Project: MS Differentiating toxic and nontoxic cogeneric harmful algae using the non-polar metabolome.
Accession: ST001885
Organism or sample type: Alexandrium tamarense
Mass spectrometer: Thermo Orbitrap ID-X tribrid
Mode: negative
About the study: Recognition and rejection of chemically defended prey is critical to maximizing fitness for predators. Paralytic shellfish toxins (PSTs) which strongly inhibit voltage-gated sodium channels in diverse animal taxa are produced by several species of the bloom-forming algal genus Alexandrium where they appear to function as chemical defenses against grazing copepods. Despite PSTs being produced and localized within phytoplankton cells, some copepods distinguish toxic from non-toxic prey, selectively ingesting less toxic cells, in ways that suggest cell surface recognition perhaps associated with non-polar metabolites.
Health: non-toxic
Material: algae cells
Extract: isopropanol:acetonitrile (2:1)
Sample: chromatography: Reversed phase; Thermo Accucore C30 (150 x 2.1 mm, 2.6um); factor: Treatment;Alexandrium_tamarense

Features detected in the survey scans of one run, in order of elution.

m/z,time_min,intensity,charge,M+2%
236.996,4.15,9.0e4,-,-
759.518,4.16,3.3e5,1,13
760.483,4.16,1.8e5,1,-
636.476,4.16,1.4e5,-,-
890.525,4.17,4.6e5,1,-
892.541,4.17,4.0e5,1,20
858.610,4.17,3.0e5,1,18
936.515,4.17,2.8e5,1,-
825.546,4.17,1.9e5,-,-
812.509,4.17,1.7e5,1,33
762.508,4.17,1.5e5,-,-
600.499,4.17,9.1e4,-,-
714.493,4.19,3.7e5,1,-
1000.635,4.20,1.3e5,1,-
226.995,4.20,1.2e5,-,-
861.560,4.20,1.1e5,1,-
537.426,4.20,1.1e5,-,-
870.610,4.20,2.3e5,1,-
583.414,4.20,2.1e5,1,-
870.593,4.20,1.4e5,1,-
946.549,4.20,1.2e5,-,-
254.987,4.20,9.5e4,-,-
821.542,4.21,2.5e5,-,-
800.545,4.21,2.4e5,1,29
906.556,4.21,2.0e5,1,-
792.561,4.21,1.9e5,1,-
764.568,4.21,1.7e5,1,-
849.585,4.21,1.5e5,1,-
924.552,4.21,1.3e5,1,-
952.546,4.21,1.2e5,1,-
947.553,4.21,1.2e5,-,-
961.611,4.21,1.1e5,-,-
724.573,4.22,3.9e5,1,-
734.467,4.22,2.0e5,1,-
838.550,4.22,1.5e5,1,-
688.477,4.23,4.1e5,1,-
690.531,4.23,2.2e5,1,-
813.490,4.23,1.7e5,1,-
908.611,4.23,1.5e5,-,-
610.460,4.23,9.8e4,-,-
1231.716,4.24,1.8e5,1,34
701.480,4.24,1.7e5,1,-
830.615,4.24,1.6e5,1,-
574.484,4.24,1.3e5,1,-
619.020,4.24,9.1e4,-,-
299.099,4.25,5.5e5,1,-
917.544,4.25,3.0e5,1,-
495.454,4.25,2.6e5,-,-
969.523,4.25,2.4e5,1,-
675.465,4.25,1.4e5,1,-
385.010,4.25,1.0e5,-,-
697.460,4.25,1.0e5,1,-
248.961,4.26,1.2e5,-,-
1029.596,4.26,1.1e5,1,-
950.500,4.26,9.4e4,-,-
351.008,4.26,9.3e4,-,-
983.503,4.26,8.9e4,1,-
750.500,4.27,4.6e5,-,-
707.489,4.27,4.3e5,1,15
634.505,4.27,4.1e5,1,-
1550.087,4.27,2.7e5,1,47
1057.576,4.27,2.5e5,1,-
759.527,4.27,2.1e5,1,-
814.532,4.27,1.8e5,-,-
702.493,4.27,1.5e5,1,-
1619.077,4.27,1.2e5,-,-
212.911,4.27,1.2e5,-,-
810.537,4.27,1.1e5,-,-
821.467,4.28,3.7e5,1,-
630.477,4.28,3.5e5,1,-
967.508,4.28,2.6e5,1,-
789.511,4.28,2.3e5,1,-
933.517,4.28,2.2e5,1,-
529.031,4.28,9.2e4,-,-
922.551,4.29,2.0e5,1,-
1041.545,4.29,1.9e5,1,-
819.484,4.29,1.8e5,1,-
649.552,4.29,1.6e5,1,-
968.684,4.29,8.9e4,1,-
997.647,4.30,4.5e5,1,21
589.450,4.30,3.6e5,1,-
1287.733,4.30,2.4e5,1,27
806.543,4.30,1.5e5,1,-
656.493,4.30,1.1e5,-,-
688.492,4.31,5.1e5,1,-
1423.053,4.31,2.8e5,1,41
968.541,4.31,1.7e5,1,-
844.535,4.31,1.1e5,-,-
483.009,4.31,9.5e4,-,-
1057.533,4.32,1.3e5,1,-
866.564,4.32,1.1e5,-,-
875.530,4.32,1.0e5,1,-
1480.075,4.32,9.2e4,1,-
806.484,4.33,2.2e5,1,-
195.811,4.33,1.4e5,-,-
830.555,4.33,3.0e5,1,-
1342.025,4.33,2.1e5,1,32
647.508,4.33,2.0e5,-,-
760.483,4.33,1.3e5,1,-
866.600,4.33,9.6e4,1,-
197.808,4.34,1.4e5,-,-
200.859,4.34,1.2e5,-,-
828.540,4.34,1.0e5,1,-
872.626,4.35,3.3e5,1,-
521.470,4.35,1.7e5,1,-
823.558,4.35,1.2e5,1,-
986.558,4.35,1.1e5,1,-
405.071,4.35,1.0e5,-,-
933.539,4.36,4.4e5,1,18
1383.016,4.36,3.0e5,1,38
383.353,4.36,2.4e5,-,-
341.145,4.36,1.1e5,-,-
293.176,4.37,3.6e5,-,-
345.104,4.37,2.3e5,-,-
785.542,4.37,1.9e5,1,-
170.833,4.37,1.3e5,-,-
660.521,4.37,8.8e4,-,-
747.476,4.38,5.4e5,-,-
852.584,4.38,4.9e5,1,15
999.534,4.38,2.2e5,1,37
483.454,4.38,2.0e5,-,-
1470.011,4.38,1.9e5,1,60
675.568,4.38,1.8e5,1,-
869.499,4.38,1.8e5,1,-
835.538,4.38,1.7e5,1,-
743.532,4.38,1.7e5,-,-
971.554,4.38,1.4e5,1,-
1409.032,4.38,1.3e5,1,60
774.495,4.38,1.3e5,-,-
1498.006,4.38,9.9e4,1,-
764.512,4.39,3.5e5,1,28
832.499,4.39,1.2e5,-,-
719.452,4.40,2.2e5,1,-
1260.016,4.40,2.1e5,1,37
1347.958,4.40,1.8e5,1,-
721.502,4.40,1.2e5,1,-
740.547,4.40,1.1e5,-,-
1354.999,4.40,9.3e4,-,-
1027.566,4.41,4.9e5,1,25
981.487,4.41,4.2e5,1,20
746.488,4.41,2.9e5,-,-
659.505,4.41,1.7e5,-,-
1197.911,4.41,1.5e5,1,-
1011.498,4.41,1.2e5,1,-
660.501,4.42,5.1e5,1,28
997.519,4.42,2.8e5,1,-
770.480,4.42,1.2e5,-,-
1184.998,4.42,1.1e5,-,-
614.496,4.42,9.4e4,-,-
1040.599,4.42,9.3e4,-,-
1185.994,4.43,3.5e5,1,35
755.532,4.43,2.7e5,1,-
772.522,4.43,1.7e5,-,-
1007.612,4.43,1.6e5,1,-
1043.560,4.43,1.4e5,1,-
636.277,4.43,1.4e5,-,-
607.458,4.43,1.3e5,-,-
642.490,4.43,1.2e5,-,-
367.264,4.43,1.1e5,-,-
910.590,4.43,9.4e4,-,-
616.492,4.43,9.4e4,-,-
915.546,4.44,4.2e5,1,-
747.492,4.44,1.6e5,-,-
1437.066,4.44,1.4e5,1,-
724.402,4.44,1.0e5,-,-
569.022,4.44,9.8e4,-,-
640.515,4.44,9.6e4,-,-
221.118,4.44,9.4e4,-,-
774.479,4.45,8.8e4,-,-
800.553,4.45,2.3e5,1,24
689.511,4.45,2.0e5,-,-
961.536,4.45,1.2e5,1,-
815.506,4.45,1.1e5,-,-
983.533,4.45,9.2e4,-,-
689.547,4.46,1.6e5,1,-
1337.026,4.47,4.2e5,1,32
688.425,4.47,2.9e5,1,-
847.444,4.47,2.9e5,1,-
1576.094,4.47,2.7e5,1,60
1039.596,4.47,2.0e5,-,-
909.509,4.47,1.9e5,-,-
1714.055,4.47,1.9e5,1,57
821.533,4.47,1.8e5,-,-
1125.680,4.47,1.6e5,1,-
231.932,4.47,1.6e5,-,-
728.514,4.47,1.4e5,1,-
1522.060,4.47,1.0e5,-,-
689.451,4.47,9.3e4,-,-
798.537,4.48,5.1e5,1,17
1213.985,4.48,3.1e5,1,32
1074.781,4.48,2.9e5,1,-
871.465,4.48,2.5e5,-,-
765.483,4.48,2.0e5,1,-
801.527,4.48,1.5e5,1,-
1570.059,4.48,1.2e5,1,-
1371.028,4.48,1.1e5,-,-
485.274,4.49,3.9e5,-,-
1080.634,4.49,3.0e5,1,-
706.436,4.49,1.8e5,-,-
439.252,4.49,1.4e5,-,-
529.281,4.49,1.3e5,-,-
1231.716,4.49,1.1e5,1,-
864.548,4.49,1.1e5,-,-
688.448,4.49,9.7e4,-,-
173.435,4.50,1.6e5,-,-
522.363,4.50,1.5e5,-,-
947.554,4.50,1.4e5,1,-
841.577,4.50,1.1e5,-,-
779.535,4.50,1.1e5,-,-
647.444,4.51,5.0e5,1,25
1067.633,4.51,4.3e5,1,23
590.506,4.51,3.2e5,-,-
731.522,4.51,1.6e5,1,-
1601.163,4.51,1.6e5,1,62
479.352,4.51,1.3e5,-,-
690.514,4.51,1.3e5,-,-
737.498,4.51,1.2e5,-,-
1002.553,4.51,1.1e5,-,-
811.464,4.51,1.0e5,-,-
950.658,4.51,9.2e4,-,-
711.027,4.51,8.9e4,-,-
1027.566,4.52,4.2e5,1,26
771.451,4.52,3.3e5,1,-
523.359,4.52,2.4e5,1,-
159.975,4.52,2.0e5,-,-
505.352,4.52,1.7e5,-,-
991.581,4.52,1.5e5,1,-
1386.010,4.52,1.3e5,-,-
549.359,4.52,1.2e5,-,-
703.563,4.52,1.2e5,-,-
674.465,4.52,1.2e5,-,-
218.989,4.52,1.1e5,-,-
933.539,4.53,4.2e5,1,18
997.519,4.53,1.9e5,-,-
840.582,4.54,2.6e5,1,-
815.514,4.54,1.9e5,1,-
1121.669,4.54,1.8e5,-,-
1120.666,4.54,1.5e5,-,-
862.597,4.54,1.5e5,1,37
631.458,4.54,1.0e5,-,-
529.031,4.54,9.6e4,-,-
981.524,4.54,9.2e4,-,-
1600.224,4.54,9.2e4,1,-
1269.950,4.54,9.2e4,1,-
971.554,4.55,1.7e5,1,-
1485.103,4.55,1.5e5,1,48
1008.601,4.55,1.3e5,1,-
1297.942,4.55,1.3e5,1,-
1700.255,4.55,1.2e5,1,68
239.060,4.55,1.1e5,-,-
419.032,4.55,1.0e5,-,-
717.578,4.55,9.1e4,-,-
368.999,4.55,8.9e4,-,-
700.484,4.56,5.5e5,-,-
675.465,4.56,3.1e5,1,-
1005.524,4.56,1.0e5,-,-
247.000,4.56,9.2e4,-,-
1123.731,4.56,1.7e5,1,-
566.478,4.57,2.2e5,1,-
788.545,4.57,1.7e5,1,-
769.468,4.57,1.6e5,1,-
690.492,4.59,2.6e5,1,-
800.590,4.59,1.4e5,1,-
965.492,4.59,1.3e5,1,-
351.008,4.59,9.0e4,-,-
1502.086,4.60,1.6e5,1,42
576.499,4.60,1.5e5,1,-
1003.619,4.60,1.1e5,1,-
1839.188,4.60,9.2e4,1,-
887.520,4.61,5.2e5,1,16
736.483,4.61,3.8e5,1,-
612.476,4.61,2.9e5,1,28
967.508,4.61,2.4e5,-,-
790.532,4.61,1.9e5,1,-
909.517,4.61,1.5e5,1,-
824.626,4.61,1.5e5,1,-
501.036,4.61,1.1e5,-,-
827.572,4.61,1.0e5,-,-
798.610,4.62,2.7e5,1,-
949.534,4.62,1.3e5,-,-
1132.627,4.63,4.0e5,1,27
830.564,4.63,1.5e5,1,-
844.571,4.64,5.3e5,1,19
833.579,4.64,2.6e5,1,-
842.555,4.64,2.2e5,1,-
727.496,4.64,2.1e5,1,-
968.511,4.64,1.7e5,-,-
1200.615,4.64,9.7e4,-,-
969.524,4.66,2.5e5,1,34
703.496,4.66,1.4e5,-,-
383.014,4.66,1.1e5,-,-
780.509,4.66,1.0e5,-,-
803.527,4.67,8.8e4,1,-
789.498,4.67,8.8e4,-,-
666.531,4.68,3.0e5,1,20
1094.650,4.68,2.9e5,1,36
702.509,4.68,1.2e5,1,-
640.625,4.68,8.9e4,-,-
738.418,4.69,1.1e5,-,-
760.504,4.69,4.4e5,1,-
703.527,4.69,2.5e5,1,-
788.495,4.69,1.7e5,-,-
1656.163,4.69,1.7e5,1,65
745.537,4.69,1.7e5,-,-
717.568,4.69,1.1e5,-,-
702.441,4.69,1.0e5,-,-
628.512,4.69,9.1e4,-,-
1715.171,4.69,9.1e4,-,-
1242.016,4.70,3.6e5,1,41
1074.621,4.70,2.4e5,-,-
780.521,4.70,1.8e5,-,-
748.515,4.70,1.6e5,-,-
748.446,4.70,1.5e5,1,-
689.584,4.70,1.4e5,-,-
896.699,4.70,1.2e5,1,-
1168.952,4.70,1.2e5,-,-
656.506,4.70,1.2e5,-,-
268.986,4.70,1.2e5,-,-
720.451,4.70,1.0e5,-,-
1214.026,4.71,5.3e5,1,34
784.496,4.71,2.1e5,-,-
630.507,4.71,1.4e5,-,-
1320.032,4.71,1.3e5,1,-
798.511,4.71,1.3e5,1,-
731.521,4.71,9.9e4,-,-
830.519,4.71,8.9e4,-,-
951.513,4.72,4.9e5,1,21
1213.029,4.72,2.3e5,-,-
733.574,4.72,1.3e5,1,-
692.547,4.72,1.2e5,1,-
673.521,4.72,1.2e5,-,-
1170.003,4.72,1.1e5,-,-
1817.549,4.72,1.0e5,1,-
1043.560,4.72,1.0e5,1,-
600.453,4.73,4.7e5,1,-
1097.880,4.73,1.9e5,1,-
1075.625,4.73,1.6e5,-,-
566.479,4.73,1.4e5,-,-
601.029,4.73,1.1e5,-,-
668.440,4.73,9.8e4,-,-
1365.058,4.73,9.5e4,1,-
669.436,4.74,3.1e5,1,-
997.555,4.74,2.5e5,1,-
519.027,4.74,1.1e5,-,-
1100.992,4.74,1.0e5,1,-
785.499,4.74,9.0e4,-,-
658.508,4.75,1.7e5,1,-
173.436,4.75,1.4e5,-,-
829.522,4.75,9.4e4,-,-
514.460,4.76,3.6e5,1,-
844.595,4.76,3.4e5,1,-
156.981,4.76,1.4e5,-,-
813.480,4.76,1.4e5,-,-
1022.628,4.76,1.4e5,1,-
769.547,4.76,1.3e5,-,-
242.987,4.76,1.3e5,-,-
241.011,4.76,1.1e5,-,-
609.451,4.76,1.1e5,-,-
386.989,4.76,1.0e5,-,-
939.911,4.77,2.5e5,1,30
1402.411,4.77,1.2e5,1,-
765.483,4.77,1.1e5,-,-
449.023,4.77,1.0e5,-,-
583.038,4.77,1.0e5,-,-
220.984,4.77,9.8e4,-,-
867.545,4.78,3.6e5,1,15
924.657,4.78,3.6e5,1,21
1240.021,4.78,2.3e5,1,-
1161.976,4.78,2.2e5,1,40
789.529,4.78,1.9e5,1,40
752.515,4.78,1.6e5,-,-
1391.073,4.78,1.5e5,1,50
709.505,4.78,1.4e5,1,-
745.646,4.78,1.1e5,1,-
226.995,4.78,9.3e4,-,-
527.016,4.78,8.8e4,-,-
686.477,4.79,2.0e5,1,30
823.483,4.79,1.1e5,-,-
699.476,4.79,9.8e4,-,-
855.537,4.80,4.9e5,1,13
753.512,4.80,4.7e5,1,13
835.538,4.80,2.3e5,1,-
745.468,4.80,1.6e5,-,-
627.465,4.80,1.5e5,1,-
1078.682,4.80,1.0e5,-,-
985.519,4.80,1.0e5,1,-
567.510,4.80,9.0e4,-,-
975.955,4.80,4.5e5,1,-
917.544,4.80,3.8e5,1,29
1124.661,4.80,3.8e5,1,25
676.484,4.80,2.7e5,-,-
684.524,4.80,2.3e5,1,-
923.525,4.80,1.7e5,1,-
856.579,4.80,1.4e5,1,-
1036.646,4.80,1.2e5,-,-
529.427,4.80,1.2e5,-,-
754.464,4.80,1.0e5,-,-
497.025,4.80,9.7e4,-,-
643.039,4.80,9.6e4,-,-
991.512,4.80,8.8e4,-,-
